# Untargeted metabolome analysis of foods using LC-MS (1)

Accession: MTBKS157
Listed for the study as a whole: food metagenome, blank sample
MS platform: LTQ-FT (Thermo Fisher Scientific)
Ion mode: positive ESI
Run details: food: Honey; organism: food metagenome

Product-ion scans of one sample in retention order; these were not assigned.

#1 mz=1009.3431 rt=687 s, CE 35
849.322 100
850.057 77

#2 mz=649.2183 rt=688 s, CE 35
486.945 100
325.222 23
288.761 13
271.107 7
258.738 3
307.303 3

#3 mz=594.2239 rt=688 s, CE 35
324.998 100
486.850 49
576.118 25
288.272 19
271.047 16
382.129 16
450.826 12
342.985 10
307.171 10
329.030 4
433.230 4
468.453 2
431.155 2

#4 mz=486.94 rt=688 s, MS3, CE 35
259.490 100

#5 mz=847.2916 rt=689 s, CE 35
828.525 100
810.818 63
330.924 51
771.417 41
666.556 39
315.271 38
684.747 17
309.365 14
284.031 10
504.668 5

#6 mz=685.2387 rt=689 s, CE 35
666.498 100
649.003 49
504.293 43
325.081 25
522.112 14
350.324 14
630.460 13
648.376 12
598.380 12
430.313 11
594.260 10
486.853 10
565.140 9
557.623 8
595.605 8
631.400 6
485.432 4
624.398 4

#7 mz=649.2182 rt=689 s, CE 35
324.968 100
487.052 29
289.073 23
486.277 17
632.172 13
308.223 7
432.798 6
259.123 5
631.406 4
525.319 3
450.758 2

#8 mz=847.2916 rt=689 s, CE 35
478.610 100
625.669 99
632.060 65

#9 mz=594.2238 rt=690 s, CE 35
325.008 100
289.027 34
557.395 13
486.371 10
270.969 9
575.796 9
487.123 9
306.931 7
576.638 4
558.133 3
300.691 3
381.906 3
469.064 2

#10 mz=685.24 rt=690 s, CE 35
667.530 100
648.684 31
432.187 18
666.524 13
522.519 6
227.025 4

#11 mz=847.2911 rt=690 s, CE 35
295.110 100
697.046 87
420.031 78
607.768 61
329.102 58
830.857 53
829.655 40

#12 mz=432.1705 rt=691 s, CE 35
325.010 100
414.131 26
288.996 10
162.900 10
270.986 9
144.933 4
343.128 3
252.164 3
342.421 3
307.013 3
269.958 2
288.361 2
